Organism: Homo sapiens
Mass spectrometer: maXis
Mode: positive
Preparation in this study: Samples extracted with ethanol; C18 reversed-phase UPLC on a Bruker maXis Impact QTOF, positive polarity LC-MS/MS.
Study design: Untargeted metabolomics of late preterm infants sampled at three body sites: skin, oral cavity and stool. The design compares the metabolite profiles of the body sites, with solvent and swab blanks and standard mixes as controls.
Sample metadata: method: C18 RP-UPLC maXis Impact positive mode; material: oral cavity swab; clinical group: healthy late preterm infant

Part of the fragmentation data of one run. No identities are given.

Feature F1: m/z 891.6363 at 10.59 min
{"peaks": [
  {"mz": 117.091, "intensity": 100},
  {"mz": 157.123, "intensity": 60},
  {"mz": 175.134, "intensity": 97},
  {"mz": 233.176, "intensity": 55},
  {"mz": 389.253, "intensity": 45},
  {"mz": 447.293, "intensity": 60},
  {"mz": 505.336, "intensity": 48},
  {"mz": 563.378, "intensity": 54},
  {"mz": 621.417, "intensity": 52},
  {"mz": 679.462, "intensity": 44}
]}

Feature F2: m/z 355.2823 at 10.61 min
{"peaks": [
  {"mz": 105.033, "intensity": 8},
  {"mz": 149.062, "intensity": 6},
  {"mz": 153.988, "intensity": 5},
  {"mz": 355.282, "intensity": 100}
]}

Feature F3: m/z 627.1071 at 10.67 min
{"peaks": [
  {"mz": 117.091, "intensity": 52},
  {"mz": 380.248, "intensity": 51},
  {"mz": 389.250, "intensity": 73},
  {"mz": 409.265, "intensity": 63},
  {"mz": 447.297, "intensity": 69},
  {"mz": 467.313, "intensity": 52},
  {"mz": 505.332, "intensity": 52},
  {"mz": 563.375, "intensity": 79},
  {"mz": 621.419, "intensity": 72},
  {"mz": 624.032, "intensity": 100}
]}

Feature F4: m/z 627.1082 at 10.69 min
{"peaks": [
  {"mz": 117.093, "intensity": 50},
  {"mz": 389.253, "intensity": 63},
  {"mz": 409.267, "intensity": 56},
  {"mz": 438.290, "intensity": 72},
  {"mz": 447.291, "intensity": 95},
  {"mz": 467.309, "intensity": 90},
  {"mz": 505.333, "intensity": 100},
  {"mz": 563.376, "intensity": 89},
  {"mz": 621.416, "intensity": 92},
  {"mz": 624.035, "intensity": 68}
]}

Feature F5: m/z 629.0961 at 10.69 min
{"peaks": [
  {"mz": 117.092, "intensity": 7},
  {"mz": 232.115, "intensity": 5},
  {"mz": 389.251, "intensity": 7},
  {"mz": 409.269, "intensity": 5},
  {"mz": 447.292, "intensity": 9},
  {"mz": 467.308, "intensity": 5},
  {"mz": 505.333, "intensity": 9},
  {"mz": 563.378, "intensity": 10},
  {"mz": 621.419, "intensity": 9},
  {"mz": 629.096, "intensity": 100}
]}

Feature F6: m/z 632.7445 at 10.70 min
{"peaks": [
  {"mz": 174.071, "intensity": 20},
  {"mz": 203.092, "intensity": 10},
  {"mz": 249.061, "intensity": 14},
  {"mz": 261.136, "intensity": 12},
  {"mz": 539.268, "intensity": 10},
  {"mz": 621.421, "intensity": 14},
  {"mz": 629.097, "intensity": 59},
  {"mz": 629.430, "intensity": 100},
  {"mz": 629.765, "intensity": 60},
  {"mz": 630.101, "intensity": 22}
]}

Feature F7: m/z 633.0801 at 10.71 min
{"peaks": [
  {"mz": 174.072, "intensity": 43},
  {"mz": 203.095, "intensity": 31},
  {"mz": 232.116, "intensity": 31},
  {"mz": 249.062, "intensity": 25},
  {"mz": 307.105, "intensity": 24},
  {"mz": 563.375, "intensity": 25},
  {"mz": 621.418, "intensity": 24},
  {"mz": 629.431, "intensity": 100},
  {"mz": 629.765, "intensity": 81},
  {"mz": 630.100, "intensity": 37}
]}

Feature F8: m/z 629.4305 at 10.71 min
{"peaks": [
  {"mz": 174.073, "intensity": 10},
  {"mz": 389.252, "intensity": 18},
  {"mz": 409.268, "intensity": 10},
  {"mz": 438.290, "intensity": 10},
  {"mz": 447.294, "intensity": 20},
  {"mz": 467.310, "intensity": 10},
  {"mz": 505.333, "intensity": 11},
  {"mz": 563.376, "intensity": 15},
  {"mz": 621.419, "intensity": 16},
  {"mz": 629.430, "intensity": 100}
]}

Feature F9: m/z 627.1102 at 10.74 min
{"peaks": [
  {"mz": 117.091, "intensity": 45},
  {"mz": 380.247, "intensity": 41},
  {"mz": 389.252, "intensity": 74},
  {"mz": 409.268, "intensity": 50},
  {"mz": 438.289, "intensity": 56},
  {"mz": 447.292, "intensity": 100},
  {"mz": 467.310, "intensity": 42},
  {"mz": 505.336, "intensity": 79},
  {"mz": 563.378, "intensity": 69},
  {"mz": 621.419, "intensity": 71}
]}

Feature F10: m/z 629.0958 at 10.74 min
{"peaks": [
  {"mz": 117.092, "intensity": 5},
  {"mz": 380.248, "intensity": 4},
  {"mz": 389.253, "intensity": 8},
  {"mz": 409.268, "intensity": 5},
  {"mz": 438.288, "intensity": 6},
  {"mz": 447.294, "intensity": 11},
  {"mz": 505.336, "intensity": 11},
  {"mz": 563.376, "intensity": 8},
  {"mz": 621.419, "intensity": 9},
  {"mz": 629.096, "intensity": 100}
]}

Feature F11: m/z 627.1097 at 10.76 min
{"peaks": [
  {"mz": 117.091, "intensity": 65},
  {"mz": 203.093, "intensity": 47},
  {"mz": 389.251, "intensity": 83},
  {"mz": 409.268, "intensity": 54},
  {"mz": 438.289, "intensity": 56},
  {"mz": 447.294, "intensity": 100},
  {"mz": 467.311, "intensity": 49},
  {"mz": 505.335, "intensity": 82},
  {"mz": 563.377, "intensity": 82},
  {"mz": 621.418, "intensity": 95}
]}

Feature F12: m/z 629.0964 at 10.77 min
{"peaks": [
  {"mz": 117.092, "intensity": 6},
  {"mz": 389.251, "intensity": 9},
  {"mz": 409.268, "intensity": 5},
  {"mz": 438.290, "intensity": 5},
  {"mz": 447.293, "intensity": 11},
  {"mz": 467.310, "intensity": 6},
  {"mz": 505.335, "intensity": 9},
  {"mz": 563.378, "intensity": 9},
  {"mz": 621.419, "intensity": 10},
  {"mz": 629.096, "intensity": 100}
]}

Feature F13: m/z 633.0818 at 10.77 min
{"peaks": [
  {"mz": 174.072, "intensity": 37},
  {"mz": 203.093, "intensity": 26},
  {"mz": 249.062, "intensity": 21},
  {"mz": 307.105, "intensity": 20},
  {"mz": 365.147, "intensity": 20},
  {"mz": 505.334, "intensity": 20},
  {"mz": 621.419, "intensity": 30},
  {"mz": 629.432, "intensity": 78},
  {"mz": 629.766, "intensity": 100},
  {"mz": 630.098, "intensity": 43}
]}

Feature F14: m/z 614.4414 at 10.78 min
{"peaks": [
  {"mz": 87.045, "intensity": 42},
  {"mz": 108.086, "intensity": 100},
  {"mz": 115.076, "intensity": 40},
  {"mz": 117.092, "intensity": 82},
  {"mz": 157.123, "intensity": 58},
  {"mz": 175.134, "intensity": 94},
  {"mz": 233.175, "intensity": 36},
  {"mz": 389.250, "intensity": 38},
  {"mz": 447.293, "intensity": 49},
  {"mz": 505.338, "intensity": 39}
]}

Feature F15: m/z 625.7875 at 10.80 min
{"peaks": [
  {"mz": 117.092, "intensity": 25},
  {"mz": 389.251, "intensity": 36},
  {"mz": 409.268, "intensity": 27},
  {"mz": 447.294, "intensity": 48},
  {"mz": 467.309, "intensity": 25},
  {"mz": 505.333, "intensity": 42},
  {"mz": 563.376, "intensity": 32},
  {"mz": 621.420, "intensity": 45},
  {"mz": 622.029, "intensity": 66},
  {"mz": 623.032, "intensity": 100}
]}

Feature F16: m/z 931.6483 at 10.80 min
{"peaks": [
  {"mz": 117.091, "intensity": 9},
  {"mz": 175.133, "intensity": 8},
  {"mz": 447.293, "intensity": 10},
  {"mz": 505.334, "intensity": 9},
  {"mz": 563.379, "intensity": 10},
  {"mz": 621.419, "intensity": 10},
  {"mz": 679.460, "intensity": 11},
  {"mz": 737.501, "intensity": 9},
  {"mz": 795.542, "intensity": 8},
  {"mz": 931.647, "intensity": 100}
]}

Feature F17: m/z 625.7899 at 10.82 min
{"peaks": [
  {"mz": 117.092, "intensity": 22},
  {"mz": 389.252, "intensity": 40},
  {"mz": 409.269, "intensity": 25},
  {"mz": 438.288, "intensity": 22},
  {"mz": 447.293, "intensity": 42},
  {"mz": 505.336, "intensity": 34},
  {"mz": 563.378, "intensity": 30},
  {"mz": 621.419, "intensity": 32},
  {"mz": 622.027, "intensity": 53},
  {"mz": 623.032, "intensity": 100}
]}

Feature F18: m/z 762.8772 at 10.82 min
{"peaks": [
  {"mz": 175.134, "intensity": 68},
  {"mz": 438.288, "intensity": 68},
  {"mz": 447.294, "intensity": 100},
  {"mz": 467.307, "intensity": 73},
  {"mz": 496.332, "intensity": 71},
  {"mz": 505.334, "intensity": 79},
  {"mz": 563.376, "intensity": 60},
  {"mz": 621.419, "intensity": 63},
  {"mz": 679.460, "intensity": 69},
  {"mz": 737.502, "intensity": 74}
]}

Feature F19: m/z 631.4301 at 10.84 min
{"peaks": [
  {"mz": 174.073, "intensity": 4},
  {"mz": 203.093, "intensity": 4},
  {"mz": 423.189, "intensity": 3},
  {"mz": 505.335, "intensity": 4},
  {"mz": 563.379, "intensity": 3},
  {"mz": 621.419, "intensity": 5},
  {"mz": 628.762, "intensity": 92},
  {"mz": 629.097, "intensity": 100},
  {"mz": 629.431, "intensity": 60},
  {"mz": 629.766, "intensity": 26}
]}

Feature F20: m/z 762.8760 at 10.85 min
{"peaks": [
  {"mz": 117.091, "intensity": 100},
  {"mz": 175.134, "intensity": 68},
  {"mz": 389.251, "intensity": 70},
  {"mz": 409.269, "intensity": 73},
  {"mz": 438.288, "intensity": 71},
  {"mz": 447.296, "intensity": 65},
  {"mz": 467.310, "intensity": 82},
  {"mz": 496.331, "intensity": 68},
  {"mz": 505.335, "intensity": 67},
  {"mz": 737.504, "intensity": 73}
]}

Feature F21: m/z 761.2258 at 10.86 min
{"peaks": [
  {"mz": 117.091, "intensity": 100},
  {"mz": 175.134, "intensity": 77},
  {"mz": 233.176, "intensity": 72},
  {"mz": 409.267, "intensity": 78},
  {"mz": 438.288, "intensity": 92},
  {"mz": 447.291, "intensity": 81},
  {"mz": 467.310, "intensity": 96},
  {"mz": 496.333, "intensity": 87},
  {"mz": 505.333, "intensity": 71},
  {"mz": 737.501, "intensity": 69}
]}

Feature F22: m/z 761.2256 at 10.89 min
{"peaks": [
  {"mz": 117.091, "intensity": 94},
  {"mz": 175.134, "intensity": 72},
  {"mz": 389.252, "intensity": 79},
  {"mz": 409.267, "intensity": 94},
  {"mz": 438.289, "intensity": 98},
  {"mz": 467.310, "intensity": 100},
  {"mz": 496.331, "intensity": 72},
  {"mz": 505.334, "intensity": 69},
  {"mz": 621.418, "intensity": 68},
  {"mz": 737.504, "intensity": 77}
]}

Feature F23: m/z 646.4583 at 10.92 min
{"peaks": [
  {"mz": 175.134, "intensity": 54},
  {"mz": 337.105, "intensity": 92},
  {"mz": 389.252, "intensity": 60},
  {"mz": 438.290, "intensity": 55},
  {"mz": 447.291, "intensity": 96},
  {"mz": 467.307, "intensity": 61},
  {"mz": 496.328, "intensity": 64},
  {"mz": 505.336, "intensity": 100},
  {"mz": 563.376, "intensity": 78},
  {"mz": 621.418, "intensity": 69}
]}

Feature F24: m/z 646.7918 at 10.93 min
{"peaks": [
  {"mz": 115.076, "intensity": 53},
  {"mz": 175.133, "intensity": 49},
  {"mz": 337.105, "intensity": 96},
  {"mz": 389.250, "intensity": 80},
  {"mz": 409.271, "intensity": 50},
  {"mz": 438.288, "intensity": 50},
  {"mz": 447.293, "intensity": 100},
  {"mz": 505.334, "intensity": 64},
  {"mz": 563.377, "intensity": 63},
  {"mz": 621.420, "intensity": 64}
]}

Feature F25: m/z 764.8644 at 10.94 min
{"peaks": [
  {"mz": 117.091, "intensity": 20},
  {"mz": 409.267, "intensity": 18},
  {"mz": 438.291, "intensity": 25},
  {"mz": 447.294, "intensity": 21},
  {"mz": 467.311, "intensity": 20},
  {"mz": 496.332, "intensity": 21},
  {"mz": 525.352, "intensity": 16},
  {"mz": 679.461, "intensity": 15},
  {"mz": 737.503, "intensity": 18},
  {"mz": 764.865, "intensity": 100}
]}

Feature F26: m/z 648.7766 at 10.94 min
{"peaks": [
  {"mz": 337.105, "intensity": 31},
  {"mz": 389.252, "intensity": 16},
  {"mz": 409.268, "intensity": 12},
  {"mz": 438.289, "intensity": 13},
  {"mz": 447.293, "intensity": 17},
  {"mz": 467.311, "intensity": 11},
  {"mz": 505.335, "intensity": 15},
  {"mz": 563.377, "intensity": 15},
  {"mz": 621.417, "intensity": 14},
  {"mz": 648.779, "intensity": 100}
]}

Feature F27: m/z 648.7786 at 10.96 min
{"peaks": [
  {"mz": 117.092, "intensity": 12},
  {"mz": 337.106, "intensity": 22},
  {"mz": 380.249, "intensity": 10},
  {"mz": 389.252, "intensity": 12},
  {"mz": 438.289, "intensity": 11},
  {"mz": 447.293, "intensity": 19},
  {"mz": 505.335, "intensity": 15},
  {"mz": 563.379, "intensity": 15},
  {"mz": 621.418, "intensity": 14},
  {"mz": 648.778, "intensity": 100}
]}

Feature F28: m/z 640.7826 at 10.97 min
{"peaks": [
  {"mz": 117.092, "intensity": 72},
  {"mz": 175.134, "intensity": 54},
  {"mz": 389.252, "intensity": 68},
  {"mz": 409.270, "intensity": 42},
  {"mz": 438.288, "intensity": 52},
  {"mz": 447.293, "intensity": 100},
  {"mz": 467.310, "intensity": 45},
  {"mz": 505.335, "intensity": 78},
  {"mz": 563.377, "intensity": 62},
  {"mz": 621.422, "intensity": 44}
]}

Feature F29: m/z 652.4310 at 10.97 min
{"peaks": [
  {"mz": 174.074, "intensity": 20},
  {"mz": 203.094, "intensity": 18},
  {"mz": 232.114, "intensity": 18},
  {"mz": 249.063, "intensity": 15},
  {"mz": 337.105, "intensity": 66},
  {"mz": 365.148, "intensity": 15},
  {"mz": 621.416, "intensity": 16},
  {"mz": 648.779, "intensity": 79},
  {"mz": 649.111, "intensity": 100},
  {"mz": 649.448, "intensity": 47}
]}

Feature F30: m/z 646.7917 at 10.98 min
{"peaks": [
  {"mz": 117.091, "intensity": 61},
  {"mz": 389.251, "intensity": 82},
  {"mz": 409.267, "intensity": 51},
  {"mz": 438.289, "intensity": 63},
  {"mz": 447.293, "intensity": 100},
  {"mz": 467.311, "intensity": 58},
  {"mz": 496.331, "intensity": 46},
  {"mz": 505.333, "intensity": 90},
  {"mz": 563.378, "intensity": 74},
  {"mz": 621.417, "intensity": 84}
]}
